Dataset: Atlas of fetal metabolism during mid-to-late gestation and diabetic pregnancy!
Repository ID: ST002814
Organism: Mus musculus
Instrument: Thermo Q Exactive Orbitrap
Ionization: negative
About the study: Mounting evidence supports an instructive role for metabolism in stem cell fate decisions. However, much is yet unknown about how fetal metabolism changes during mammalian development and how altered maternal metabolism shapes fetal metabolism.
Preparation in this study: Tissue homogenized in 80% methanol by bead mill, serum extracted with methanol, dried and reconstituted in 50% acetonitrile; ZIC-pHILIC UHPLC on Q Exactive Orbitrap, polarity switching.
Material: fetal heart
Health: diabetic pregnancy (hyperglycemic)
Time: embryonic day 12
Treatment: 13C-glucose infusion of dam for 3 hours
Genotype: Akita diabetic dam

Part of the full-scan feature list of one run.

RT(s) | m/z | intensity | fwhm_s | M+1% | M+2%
513 | 391.0321 | 3.1e4 | 16 | - | -
513 | 402.1072 | 2.7e4 | 22 | - | -
513 | 371.0460 | 2.4e4 | 22 | - | -
513 | 202.0347 | 2.3e4 | 26 | - | -
513 | 94.9691 | 2.1e4 | 58 | - | -
513 | 206.0461 | 2.0e4 | 36 | - | -
513 | 151.0388 | 1.5e4 | 75 | - | -
517 | 85.0282 | 2.2e5 | 38 | - | -
517 | 427.0527 | 1.4e5 | 22 | - | -
517 | 119.0242 | 1.3e5 | 9 | - | -
517 | 182.9366 | 1.1e5 | 78 | - | -
517 | 409.0425 | 1.1e5 | 19 | - | -
517 | 273.0016 | 8.9e4 | 16 | - | -
517 | 191.0099 | 7.3e4 | 26 | - | -
517 | 152.9793 | 7.0e4 | 26 | - | -
517 | 313.0036 | 6.9e4 | 35 | - | -
517 | 203.0665 | 5.4e4 | 29 | - | -
517 | 213.0010 | 4.7e4 | 26 | - | -
517 | 260.0233 | 4.3e4 | 22 | - | -
517 | 147.0349 | 4.2e4 | 45 | - | -
517 | 293.0123 | 4.1e4 | 19 | - | -
517 | 94.9916 | 3.2e4 | 64 | - | -
517 | 389.9847 | 3.2e4 | 22 | - | -
517 | 208.9966 | 3.1e4 | 26 | - | -
517 | 789.1395 | 2.5e4 | 16 | - | -
517 | 439.0486 | 2.5e4 | 13 | - | -
517 | 217.0152 | 2.4e4 | 26 | - | -
517 | 192.9721 | 2.0e4 | 13 | - | -
520 | 515.0545 | 1.2e5 | 16 | 22 | -
520 | 122.0235 | 1.1e5 | 45 | - | -
520 | 533.0650 | 1.0e5 | 16 | 43 | -
520 | 326.0381 | 5.2e4 | 16 | - | -
520 | 191.0893 | 5.1e4 | 35 | - | -
520 | 147.0759 | 3.8e4 | 51 | - | -
520 | 122.9663 | 3.1e4 | 39 | - | -
520 | 393.0942 | 3.1e4 | 13 | - | -
520 | 190.9833 | 2.1e4 | 19 | - | -
520 | 246.9768 | 1.9e4 | 16 | - | -
523 | 192.0172 | 2.4e5 | 19 | - | -
523 | 628.0558 | 2.1e5 | 19 | 32 | 15
523 | 232.0099 | 2.0e5 | 19 | - | -
523 | 611.0899 | 1.9e5 | 19 | - | -
523 | 258.0381 | 1.5e5 | 22 | - | -
523 | 637.0571 | 1.4e5 | 13 | - | -
523 | 303.5363 | 1.4e5 | 19 | 52 | -
523 | 112.0391 | 1.3e5 | 32 | - | -
523 | 346.0549 | 1.2e5 | 35 | 14 | -
523 | 817.1098 | 1.1e5 | 13 | 25 | -
523 | 508.0601 | 1.1e5 | 13 | 28 | -
523 | 190.0172 | 8.6e4 | 32 | - | -
523 | 466.0008 | 7.6e4 | 16 | - | -
523 | 839.0915 | 6.7e4 | 13 | - | -
523 | 305.5433 | 5.7e4 | 19 | - | -
523 | 448.1124 | 5.4e4 | 32 | - | -
523 | 120.9796 | 5.4e4 | 16 | - | -
523 | 191.0496 | 5.0e4 | 22 | - | -
523 | 490.0500 | 4.4e4 | 13 | - | -
523 | 443.0456 | 4.0e4 | 13 | - | -
523 | 421.1160 | 4.0e4 | 13 | - | -
523 | 117.0318 | 3.8e4 | 19 | - | -
523 | 178.0340 | 3.8e4 | 19 | - | -
523 | 182.9299 | 3.6e4 | 32 | - | -
523 | 222.0071 | 3.5e4 | 16 | - | -
523 | 659.0400 | 3.4e4 | 13 | - | -
523 | 188.0192 | 3.3e4 | 32 | - | -
523 | 111.0187 | 3.3e4 | 41 | - | -
523 | 115.0492 | 3.1e4 | 29 | - | -
523 | 288.0055 | 3.1e4 | 13 | - | -
523 | 345.0101 | 3.1e4 | 16 | - | -
523 | 130.0610 | 3.0e4 | 13 | - | -
523 | 431.0382 | 3.0e4 | 19 | - | -
523 | 458.0780 | 2.7e4 | 16 | - | -
523 | 217.0349 | 2.6e4 | 41 | - | -
523 | 315.0499 | 2.4e4 | 26 | - | -
523 | 631.0665 | 2.2e4 | 13 | - | -
523 | 230.9857 | 1.9e4 | 36 | - | -
523 | 236.1733 | 1.9e4 | 39 | - | -
526 | 379.0279 | 2.7e5 | 16 | - | -
526 | 168.9897 | 2.6e5 | 19 | - | -
526 | 163.0237 | 2.2e5 | 52 | - | -
526 | 99.0074 | 1.8e5 | 41 | 12 | -
526 | 120.0281 | 1.8e5 | 16 | - | -
526 | 73.0282 | 1.7e5 | 22 | - | -
526 | 248.0408 | 1.4e5 | 32 | - | -
526 | 448.0037 | 1.2e5 | 19 | - | -
526 | 364.0272 | 7.0e4 | 13 | - | -
526 | 171.0402 | 6.7e4 | 22 | - | -
526 | 171.9997 | 6.6e4 | 19 | - | -
526 | 194.9052 | 6.0e4 | 36 | - | -
526 | 260.9932 | 5.6e4 | 19 | - | -
526 | 229.0825 | 5.5e4 | 22 | - | -
526 | 616.1487 | 5.2e4 | 19 | - | -
526 | 503.9986 | 4.7e4 | 22 | - | -
526 | 259.9843 | 4.3e4 | 26 | - | -
526 | 189.0506 | 4.1e4 | 26 | - | -
526 | 644.0220 | 3.6e4 | 16 | - | -
526 | 135.0438 | 3.2e4 | 52 | - | -
526 | 202.0714 | 2.9e4 | 19 | - | -
526 | 420.0075 | 2.6e4 | 16 | - | -
526 | 290.9674 | 2.4e4 | 16 | - | -
526 | 387.0779 | 2.3e4 | 19 | - | -
526 | 131.0248 | 2.2e4 | 16 | - | -
526 | 250.0362 | 2.0e4 | 32 | - | -
529 | 149.0355 | 1.4e5 | 22 | - | -
529 | 182.8969 | 8.6e4 | 22 | - | -
529 | 273.0379 | 7.5e4 | 16 | - | -
529 | 373.0288 | 5.6e4 | 13 | - | -
529 | 146.9812 | 4.0e4 | 32 | - | -
529 | 513.1323 | 4.0e4 | 20 | - | -
529 | 156.9421 | 3.7e4 | 39 | - | -
529 | 190.9484 | 3.6e4 | 32 | - | -
529 | 150.0388 | 3.1e4 | 19 | - | -
529 | 184.8936 | 2.9e4 | 19 | - | -
529 | 74.0315 | 2.6e4 | 19 | - | -
529 | 198.9535 | 2.6e4 | 39 | - | -
529 | 421.0389 | 2.5e4 | 36 | - | -
529 | 339.0566 | 2.5e4 | 13 | - | -
533 | 351.0469 | 8.7e4 | 13 | - | -
533 | 769.0748 | 5.3e4 | 13 | - | -
533 | 589.0236 | 5.1e4 | 16 | - | -
533 | 385.0624 | 2.6e4 | 19 | - | -
533 | 292.0673 | 1.9e4 | 19 | - | -
536 | 177.0395 | 2.7e5 | 23 | 8 | -
536 | 398.1298 | 2.3e5 | 23 | 14 | -
536 | 139.9920 | 9.9e4 | 23 | - | -
536 | 182.9550 | 9.9e4 | 75 | - | -
536 | 120.0191 | 9.8e4 | 19 | - | -
536 | 233.0774 | 8.1e4 | 23 | - | -
536 | 140.0049 | 8.1e4 | 20 | - | -
536 | 539.1485 | 7.7e4 | 16 | - | -
536 | 139.9664 | 5.4e4 | 19 | - | -
536 | 182.8988 | 5.3e4 | 52 | - | -
536 | 157.0131 | 4.5e4 | 26 | - | -
536 | 140.0036 | 4.0e4 | 19 | - | -
536 | 350.0491 | 3.8e4 | 16 | - | -
536 | 567.0400 | 3.5e4 | 16 | - | -
536 | 179.9966 | 3.4e4 | 26 | - | -
536 | 139.9983 | 3.2e4 | 13 | - | -
536 | 278.0515 | 3.0e4 | 26 | - | -
536 | 503.1608 | 2.6e4 | 26 | - | -
536 | 332.0385 | 2.0e4 | 13 | - | -
539 | 444.0314 | 2.9e5 | 13 | - | -
539 | 161.9927 | 2.8e5 | 19 | - | -
539 | 422.0496 | 2.1e5 | 13 | - | -
539 | 239.0339 | 1.9e5 | 19 | - | -
539 | 351.0992 | 1.9e5 | 19 | 9 | -
539 | 340.9970 | 1.3e5 | 13 | - | -
539 | 167.0088 | 1.3e5 | 23 | - | -
539 | 160.0240 | 1.2e5 | 19 | - | -
539 | 488.0580 | 1.1e5 | 13 | - | -
539 | 180.0035 | 9.3e4 | 19 | - | -
539 | 260.0886 | 9.2e4 | 19 | - | -
539 | 195.9685 | 9.1e4 | 19 | - | -
539 | 223.9934 | 8.5e4 | 19 | - | -
539 | 123.0188 | 7.3e4 | 23 | - | -
539 | 201.9854 | 6.9e4 | 16 | - | -
539 | 466.0142 | 6.7e4 | 13 | - | -
539 | 208.0242 | 6.6e4 | 19 | - | -
539 | 318.9777 | 6.5e4 | 13 | - | -
539 | 324.9944 | 6.0e4 | 13 | - | -
539 | 179.9908 | 5.6e4 | 19 | - | -
539 | 172.0241 | 5.6e4 | 49 | - | -
539 | 323.0772 | 5.2e4 | 16 | - | -
539 | 141.0077 | 4.2e4 | 16 | - | -
539 | 318.9864 | 4.1e4 | 13 | - | -
539 | 492.1177 | 3.7e4 | 13 | - | -
539 | 295.0804 | 3.7e4 | 16 | - | -
539 | 235.9613 | 3.3e4 | 13 | - | -
539 | 177.9666 | 2.7e4 | 13 | - | -
539 | 167.9962 | 2.4e4 | 16 | - | -
539 | 294.0827 | 2.2e4 | 16 | - | -
542 | 217.9884 | 2.5e5 | 16 | - | -
542 | 102.0265 | 1.8e5 | 16 | - | -
542 | 264.0357 | 1.3e5 | 23 | - | -
542 | 219.0615 | 1.3e5 | 16 | - | -
542 | 148.0232 | 1.2e5 | 16 | - | -
542 | 361.0068 | 1.1e5 | 13 | - | -
542 | 274.1406 | 1.1e5 | 16 | - | -
542 | 295.9661 | 1.0e5 | 13 | - | -
542 | 342.0566 | 9.5e4 | 13 | - | -
542 | 266.0879 | 8.7e4 | 23 | - | -
542 | 622.0682 | 7.2e4 | 20 | - | -
542 | 103.0299 | 6.7e4 | 16 | - | -
542 | 205.0344 | 5.6e4 | 30 | - | -
542 | 246.0251 | 4.9e4 | 23 | - | -
542 | 253.0498 | 4.7e4 | 29 | - | -
542 | 232.0210 | 4.6e4 | 20 | - | -
542 | 201.0510 | 4.6e4 | 13 | - | -
542 | 280.0130 | 4.2e4 | 68 | - | -
542 | 196.0240 | 3.3e4 | 33 | - | -
542 | 313.9771 | 3.0e4 | 13 | - | -
542 | 179.0090 | 2.5e4 | 23 | - | -
542 | 184.9685 | 2.2e4 | 45 | - | -
542 | 240.0178 | 2.0e4 | 19 | - | -
542 | 125.0231 | 1.5e4 | 26 | - | -
546 | 259.9704 | 2.5e5 | 17 | - | -
546 | 182.0086 | 2.0e5 | 36 | - | -
546 | 297.9551 | 1.3e5 | 10 | - | -
546 | 209.0197 | 8.3e4 | 20 | - | -
546 | 219.9774 | 6.6e4 | 26 | - | -
546 | 248.0771 | 5.6e4 | 13 | - | -
546 | 140.0304 | 5.0e4 | 20 | - | -
546 | 222.0614 | 3.8e4 | 13 | - | -
546 | 204.0509 | 3.6e4 | 29 | - | -
546 | 400.0408 | 2.7e4 | 13 | - | -
546 | 185.0753 | 2.5e4 | 17 | - | -
546 | 234.0281 | 2.3e4 | 16 | - | -
549 | 136.0217 | 2.0e5 | 26 | - | -
549 | 335.9652 | 2.0e5 | 13 | - | -
549 | 322.0441 | 1.7e5 | 20 | - | -
549 | 357.9470 | 1.7e5 | 10 | - | -
549 | 326.9882 | 1.6e5 | 13 | - | -
549 | 194.9961 | 1.3e5 | 23 | - | -
549 | 138.0184 | 1.2e5 | 33 | - | -
549 | 455.9239 | 1.0e5 | 13 | - | -
549 | 314.8798 | 8.0e4 | 16 | - | -
549 | 291.0120 | 7.6e4 | 10 | - | -
549 | 299.0145 | 7.3e4 | 10 | - | -
549 | 341.0879 | 6.7e4 | 13 | - | -
549 | 489.9927 | 4.7e4 | 20 | - | -
549 | 408.1078 | 4.4e4 | 13 | - | -
549 | 377.9212 | 4.3e4 | 16 | - | -
549 | 213.0145 | 4.1e4 | 20 | - | -
549 | 420.0209 | 4.0e4 | 13 | - | -
549 | 523.9977 | 3.9e4 | 30 | - | -
549 | 210.0150 | 3.4e4 | 17 | - | -
549 | 245.1026 | 3.2e4 | 13 | - | -
549 | 252.0386 | 3.2e4 | 20 | - | -
549 | 139.0058 | 2.6e4 | 30 | - | -
549 | 175.9456 | 2.3e4 | 70 | - | -
552 | 288.9964 | 2.0e5 | 13 | - | -
552 | 140.9162 | 1.7e5 | 20 | - | -
552 | 307.0069 | 1.7e5 | 16 | - | -
552 | 236.9021 | 9.9e4 | 30 | - | -
552 | 531.9184 | 9.8e4 | 13 | - | -
552 | 196.8939 | 9.3e4 | 27 | - | -
552 | 238.8937 | 9.3e4 | 16 | - | -
552 | 220.8830 | 9.1e4 | 16 | - | -
552 | 167.0009 | 8.6e4 | 20 | - | -
552 | 352.8897 | 6.2e4 | 33 | - | -
552 | 537.0414 | 5.5e4 | 13 | - | -
552 | 414.0107 | 4.1e4 | 13 | - | -
552 | 695.2018 | 3.6e4 | 16 | - | -
552 | 194.9528 | 3.4e4 | 23 | - | -
552 | 651.8779 | 3.3e4 | 13 | - | -
552 | 409.1451 | 2.2e4 | 23 | - | -
552 | 185.0808 | 1.9e4 | 138 | - | -
556 | 182.9958 | 2.7e5 | 20 | - | -
556 | 334.8792 | 2.5e5 | 30 | - | -
556 | 387.1170 | 2.5e5 | 20 | 16 | -
556 | 298.0458 | 2.5e5 | 23 | - | -
556 | 493.9992 | 1.9e5 | 20 | - | -
556 | 117.0089 | 1.6e5 | 13 | - | -
556 | 96.9586 | 1.2e5 | 27 | - | -
556 | 98.9725 | 1.0e5 | 30 | - | -
556 | 196.9499 | 8.9e4 | 23 | - | -
556 | 414.8454 | 7.9e4 | 27 | - | -
556 | 122.9057 | 7.3e4 | 20 | - | -
556 | 294.9273 | 5.2e4 | 23 | - | -
556 | 158.9241 | 4.8e4 | 47 | - | -
556 | 96.9818 | 4.2e4 | 20 | - | -
556 | 229.0713 | 4.0e4 | 17 | - | -
556 | 261.0376 | 3.2e4 | 17 | - | -
556 | 336.8713 | 3.2e4 | 23 | - | -
556 | 394.8456 | 3.1e4 | 27 | - | -
559 | 390.8999 | 2.9e5 | 20 | - | -
559 | 296.0078 | 2.6e5 | 90 | 9 | -
559 | 200.9855 | 2.3e5 | 23 | - | -
559 | 512.8216 | 1.5e5 | 23 | - | -
559 | 396.0223 | 1.2e5 | 20 | - | -
559 | 132.9917 | 1.1e5 | 17 | - | -
559 | 591.9761 | 1.1e5 | 17 | - | -
559 | 96.9574 | 1.0e5 | 20 | - | -
559 | 238.9765 | 8.2e4 | 17 | - | -
559 | 134.0326 | 8.0e4 | 17 | - | -
559 | 275.0216 | 7.4e4 | 13 | - | -
559 | 134.0121 | 7.3e4 | 13 | - | -
559 | 610.7990 | 6.1e4 | 23 | - | -
559 | 137.0237 | 5.8e4 | 20 | - | -
559 | 133.0212 | 5.2e4 | 17 | - | -
559 | 135.0024 | 4.4e4 | 23 | - | -
559 | 133.0010 | 4.2e4 | 17 | - | -
559 | 272.9472 | 3.9e4 | 23 | - | -
559 | 250.0024 | 3.8e4 | 20 | - | -
559 | 135.0351 | 3.8e4 | 46 | - | -
559 | 613.9591 | 3.8e4 | 13 | - | -
559 | 454.8378 | 3.7e4 | 30 | - | -
559 | 515.9819 | 3.7e4 | 20 | - | -
559 | 72.0158 | 3.5e4 | 13 | - | -
559 | 96.9556 | 3.4e4 | 23 | - | -
559 | 711.9357 | 3.3e4 | 17 | - | -
559 | 194.9745 | 3.3e4 | 23 | - | -
559 | 488.8762 | 3.2e4 | 20 | - | -
559 | 689.9524 | 3.2e4 | 13 | - | -
559 | 615.9213 | 2.8e4 | 13 | - | -
559 | 115.0158 | 2.3e4 | 17 | - | -
559 | 114.9888 | 2.3e4 | 13 | - | -
559 | 458.8523 | 2.0e4 | 20 | - | -
559 | 91.0299 | 2.0e4 | 30 | - | -
559 | 499.1223 | 1.9e4 | 13 | - | -
559 | 103.0136 | 1.6e4 | 49 | - | -
562 | 117.0091 | 2.6e5 | 13 | - | -
562 | 133.0183 | 2.1e5 | 20 | 15 | -
562 | 132.9946 | 2.0e5 | 20 | - | -
562 | 71.0125 | 1.9e5 | 20 | - | -
562 | 133.0172 | 1.6e5 | 20 | - | -
562 | 363.0191 | 1.5e5 | 23 | - | -
562 | 360.0090 | 1.1e5 | 27 | - | -
562 | 133.0198 | 1.0e5 | 20 | - | -
562 | 96.9936 | 9.5e4 | 17 | - | -
562 | 266.9675 | 9.5e4 | 17 | - | -
562 | 480.9812 | 9.0e4 | 20 | - | -
562 | 510.8597 | 8.6e4 | 20 | - | -
562 | 183.0284 | 8.3e4 | 20 | - | -
562 | 118.0124 | 8.0e4 | 20 | - | -
562 | 252.9727 | 7.7e4 | 17 | - | -
562 | 171.9997 | 7.2e4 | 20 | - | -
562 | 96.9717 | 6.6e4 | 27 | - | -
562 | 412.8690 | 5.6e4 | 27 | - | -
562 | 543.0292 | 5.6e4 | 20 | - | -
562 | 203.0666 | 5.3e4 | 20 | - | -
562 | 418.0047 | 4.8e4 | 23 | - | -
562 | 96.9434 | 4.7e4 | 33 | - | -
562 | 350.9496 | 4.2e4 | 13 | - | -
562 | 560.1390 | 4.0e4 | 13 | - | -
562 | 133.0250 | 3.9e4 | 20 | - | -
562 | 182.9741 | 3.9e4 | 444 | - | -
562 | 534.8035 | 3.8e4 | 23 | - | -
562 | 72.9917 | 3.7e4 | 27 | - | -
562 | 738.9824 | 3.5e4 | 13 | - | -
562 | 393.0434 | 3.3e4 | 17 | - | -
562 | 608.8351 | 3.3e4 | 20 | - | -
562 | 308.9682 | 3.2e4 | 20 | - | -
562 | 601.9872 | 3.0e4 | 20 | - | -
562 | 460.9957 | 2.9e4 | 17 | - | -
562 | 362.0144 | 2.8e4 | 23 | - | -
562 | 185.0273 | 2.7e4 | 20 | - | -
562 | 428.8458 | 2.5e4 | 20 | - | -
562 | 641.0058 | 2.5e4 | 13 | - | -
562 | 535.9555 | 2.4e4 | 13 | - | -
562 | 166.9741 | 2.2e4 | 13 | - | -
562 | 437.9785 | 2.1e4 | 13 | - | -
562 | 630.8166 | 2.0e4 | 20 | - | -
562 | 320.0277 | 1.8e4 | 20 | - | -
566 | 262.0322 | 2.6e5 | 27 | - | -
566 | 454.9757 | 1.6e5 | 20 | - | -
566 | 132.9721 | 1.2e5 | 13 | - | -
566 | 198.9170 | 8.1e4 | 36 | - | -
566 | 374.9473 | 5.1e4 | 23 | - | -
566 | 574.9349 | 5.1e4 | 17 | - | -
566 | 406.0335 | 5.0e4 | 36 | - | -
566 | 180.9512 | 4.3e4 | 77 | - | -
566 | 504.0108 | 4.2e4 | 30 | - | -
566 | 532.8415 | 3.5e4 | 23 | - | -
566 | 137.9805 | 3.5e4 | 30 | - | -
566 | 316.9538 | 3.1e4 | 27 | - | -
566 | 330.8789 | 3.0e4 | 30 | - | -
566 | 632.7805 | 2.7e4 | 20 | - | -
566 | 236.9873 | 2.4e4 | 20 | - | -
566 | 295.0525 | 2.3e4 | 14 | - | -
566 | 269.9775 | 2.3e4 | 13 | - | -
566 | 100.0212 | 1.9e4 | 463 | - | -
566 | 502.9509 | 1.9e4 | 17 | - | -
566 | 352.8516 | 1.6e4 | 17 | - | -
569 | 292.0429 | 2.4e5 | 20 | - | -
569 | 293.0462 | 1.5e5 | 20 | - | -
569 | 390.0196 | 1.0e5 | 17 | - | -
569 | 198.0036 | 8.2e4 | 26 | - | -
569 | 146.0083 | 6.7e4 | 20 | - | -
569 | 484.9864 | 6.5e4 | 20 | - | -
569 | 294.0493 | 6.2e4 | 17 | - | -
569 | 434.8636 | 6.1e4 | 30 | - | -
569 | 336.8868 | 5.8e4 | 37 | - | -
569 | 276.9704 | 5.1e4 | 30 | - | -
569 | 190.9508 | 4.8e4 | 17 | - | -
569 | 232.8929 | 4.2e4 | 37 | - | -
569 | 330.8700 | 4.2e4 | 33 | - | -
569 | 232.9018 | 4.2e4 | 33 | - | -
569 | 356.8610 | 4.1e4 | 33 | - | -
569 | 96.9941 | 3.4e4 | 26 | - | -
569 | 296.0561 | 3.1e4 | 14 | - | -
569 | 408.9913 | 2.4e4 | 13 | - | -
569 | 276.8949 | 2.2e4 | 67 | - | -
569 | 367.0446 | 2.2e4 | 23 | - | -
569 | 392.0265 | 2.1e4 | 17 | - | -
569 | 378.8862 | 2.0e4 | 20 | - | -
569 | 358.8868 | 1.5e4 | 26 | - | -
572 | 189.0507 | 2.7e5 | 17 | - | -
572 | 308.0572 | 1.6e5 | 74 | - | -
572 | 351.1042 | 4.2e4 | 13 | - | -
572 | 535.0363 | 4.1e4 | 17 | - | -
572 | 406.0922 | 3.7e4 | 17 | - | -
572 | 216.9154 | 3.2e4 | 33 | - | -
572 | 417.0199 | 3.2e4 | 30 | - | -
572 | 220.8991 | 3.0e4 | 43 | - | -
572 | 126.0184 | 2.7e4 | 20 | - | -
572 | 307.1509 | 2.4e4 | 17 | - | -
572 | 254.8751 | 2.4e4 | 23 | - | -
572 | 321.0497 | 2.3e4 | 13 | - | -
572 | 135.0369 | 2.2e4 | 17 | - | -
